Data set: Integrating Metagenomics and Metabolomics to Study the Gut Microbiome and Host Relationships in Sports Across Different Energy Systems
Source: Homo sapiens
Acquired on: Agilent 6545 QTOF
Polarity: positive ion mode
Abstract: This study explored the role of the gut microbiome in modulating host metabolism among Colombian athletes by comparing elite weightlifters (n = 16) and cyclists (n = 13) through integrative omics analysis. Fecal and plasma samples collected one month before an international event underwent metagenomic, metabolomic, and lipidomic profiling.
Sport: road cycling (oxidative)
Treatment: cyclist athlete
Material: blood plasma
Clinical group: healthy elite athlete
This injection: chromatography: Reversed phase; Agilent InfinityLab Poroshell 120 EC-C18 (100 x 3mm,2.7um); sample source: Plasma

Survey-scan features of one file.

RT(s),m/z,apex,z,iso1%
515,1093.365,4.5e3,-,-
515,1093.489,4.0e3,-,-
515,887.756,3.4e3,-,-
515,874.850,2.6e3,-,-
515,874.947,2.5e3,-,-
515,1096.053,2.2e3,2,68
515,986.008,2.1e3,3,142
515,988.723,1.9e3,-,-
515,972.212,1.8e3,-,-
515,978.042,1.3e3,-,-
516,887.654,4.6e3,-,-
516,972.114,2.9e3,2,66
516,986.227,2.9e3,-,-
516,357.279,2.4e3,-,-
516,1096.174,1.9e3,-,-
516,1095.924,1.8e3,2,93
516,991.940,1.5e3,3,103
516,1063.543,1.4e3,-,-
516,887.246,1.4e3,-,-
516,883.955,1.4e3,-,-
516,1096.791,1.3e3,-,-
517,1080.802,4.2e3,-,-
517,1080.551,3.4e3,2,75
517,982.276,3.4e3,3,92
517,1080.676,3.3e3,2,67
517,881.554,2.9e3,-,-
517,972.000,2.7e3,2,114
517,874.644,2.5e3,-,-
517,960.600,2.2e3,-,-
517,960.716,1.8e3,-,-
517,1021.396,1.8e3,-,-
517,985.379,1.8e3,-,-
517,874.549,1.7e3,-,-
517,884.351,1.5e3,-,-
517,130.050,1.4e3,-,-
517,1000.010,1.4e3,-,-
518,881.653,8.3e3,2,162
518,869.148,7.2e3,-,-
518,416.214,5.6e3,-,-
518,1092.672,4.8e3,-,-
518,1014.395,4.6e3,-,-
518,290.269,4.3e3,-,-
518,1050.413,4.0e3,-,-
518,882.453,3.9e3,-,-
518,982.164,3.9e3,3,104
518,702.341,3.4e3,1,35
518,979.274,3.3e3,-,-
518,1080.425,3.0e3,2,100
518,1014.268,2.8e3,-,-
518,874.748,2.7e3,-,-
518,971.865,2.7e3,-,-
518,248.124,2.6e3,-,-
518,869.646,2.5e3,-,-
518,984.158,2.2e3,3,97
518,801.869,2.2e3,-,-
518,882.205,2.1e3,-,-
518,1095.798,2.1e3,2,69
518,984.054,2.1e3,-,-
518,1080.300,1.9e3,1,47
518,1021.653,1.7e3,-,-
518,960.936,1.7e3,-,-
518,977.721,1.6e3,-,-
518,1000.886,1.6e3,-,-
518,963.498,1.6e3,3,127
518,1084.303,1.6e3,-,-
518,815.426,1.6e3,-,-
518,884.249,1.5e3,-,-
518,944.468,1.5e3,-,-
518,983.613,1.4e3,3,144
518,972.622,1.4e3,-,-
518,978.057,1.3e3,-,-
518,970.043,1.3e3,-,-
518,884.153,1.3e3,-,-
518,988.608,1.2e3,-,-
519,965.161,8.4e3,2,76
519,1092.799,8.3e3,-,-
519,868.947,7.3e3,2,75
519,965.549,7.2e3,2,187
519,965.771,6.7e3,2,85
519,1085.554,5.9e3,-,-
519,965.881,5.8e3,-,-
519,1000.510,5.0e3,-,-
519,1000.391,4.1e3,-,-
519,985.605,4.0e3,-,-
519,471.271,4.0e3,-,-
519,1092.542,3.5e3,-,-
519,1088.929,3.5e3,2,104
519,1050.163,3.3e3,2,78
519,968.048,2.9e3,-,-
519,971.375,2.8e3,3,282
519,1050.034,2.7e3,2,101
519,982.055,2.6e3,3,181
519,966.108,2.5e3,-,-
519,1084.052,2.4e3,-,-
519,1091.178,2.3e3,1,63
519,977.612,2.3e3,3,105
519,1014.146,2.1e3,2,140
519,869.750,2.1e3,-,-
519,984.259,2.1e3,-,-
519,643.790,1.9e3,2,93
519,1083.929,1.9e3,-,-
519,1092.856,1.9e3,-,-
519,1000.133,1.7e3,-,-
519,968.385,1.7e3,-,-
519,1088.299,1.7e3,2,209
519,960.488,1.6e3,3,108
519,1066.119,1.6e3,-,-
519,1099.545,1.5e3,-,-
519,969.716,1.5e3,-,-
519,1000.954,1.5e3,-,-
519,1053.684,1.4e3,-,-
519,952.487,1.4e3,-,-
519,594.255,1.4e3,-,-
519,966.440,1.3e3,-,-
520,869.047,7.6e3,-,-
520,869.348,7.1e3,-,-
520,869.247,6.2e3,-,-
520,882.355,5.7e3,-,-
520,1000.622,4.1e3,-,-
520,1014.524,3.8e3,-,-
520,971.492,3.6e3,-,-
520,869.549,3.6e3,-,-
520,979.282,3.2e3,-,-
520,1050.286,2.8e3,-,-
520,1000.271,2.6e3,-,-
520,1083.804,2.5e3,-,-
520,984.004,2.4e3,2,72
520,985.492,2.4e3,-,-
520,984.133,2.3e3,-,-
520,882.554,2.2e3,-,-
520,965.049,2.1e3,-,-
520,968.268,2.1e3,-,-
520,963.605,2.1e3,-,-
520,868.748,2.0e3,-,-
520,1014.896,2.0e3,-,-
520,1092.296,1.8e3,-,-
520,887.149,1.7e3,-,-
520,981.173,1.7e3,-,-
520,1000.171,1.6e3,-,-
520,980.945,1.6e3,3,116
520,1088.179,1.5e3,2,201
520,816.415,1.5e3,-,-
520,1021.523,1.5e3,-,-
520,1021.771,1.3e3,-,-
520,574.281,1.2e3,-,-
520,978.159,1.2e3,-,-
521,980.115,8.1e3,-,-
521,1073.174,6.9e3,1,47
521,954.267,5.1e3,-,-
521,980.336,4.9e3,-,-
521,585.270,4.5e3,-,-
521,1089.055,3.7e3,2,72
521,1092.420,3.0e3,-,-
521,868.847,3.0e3,-,-
521,984.384,2.3e3,-,-
521,980.837,2.1e3,-,-
521,977.834,1.9e3,-,-
521,1090.925,1.8e3,-,-
521,986.830,1.8e3,-,-
521,1049.911,1.8e3,1,59
521,954.933,1.8e3,-,-
521,1084.179,1.7e3,-,-
521,969.823,1.6e3,-,-
522,1073.925,8.0e3,-,-
522,954.602,3.8e3,-,-
522,106.087,3.7e3,-,-
522,1073.048,3.1e3,-,-
522,1073.730,3.0e3,-,-
522,1073.852,2.6e3,3,124
522,1073.593,2.4e3,-,-
522,1073.480,2.4e3,2,81
522,1014.772,1.9e3,-,-
522,538.351,1.8e3,-,-
522,983.724,1.7e3,-,-
522,1088.420,1.6e3,-,-
522,1088.553,1.5e3,-,-
523,1074.051,5.2e3,-,-
523,954.156,3.9e3,3,162
523,355.264,3.8e3,-,-
523,373.274,2.6e3,-,-
523,954.044,2.5e3,3,221
523,994.394,2.0e3,-,-
523,1065.970,1.6e3,-,-
523,953.933,1.6e3,-,-
523,1050.787,1.4e3,-,-
523,969.611,1.4e3,-,-
523,981.511,1.3e3,-,-
523,1074.108,1.3e3,-,-
524,342.265,7.9e3,-,-
524,859.042,2.1e3,-,-
524,1083.673,1.7e3,-,-
525,81.938,4.1e3,-,-
525,244.263,2.1e3,-,-
525,1074.425,1.5e3,-,-
526,1086.487,4.4e3,2,99
526,1094.424,2.6e3,-,-
526,1094.303,2.2e3,-,-
526,236.237,2.1e3,-,-
526,1089.804,1.7e3,2,76
526,1096.808,1.7e3,-,-
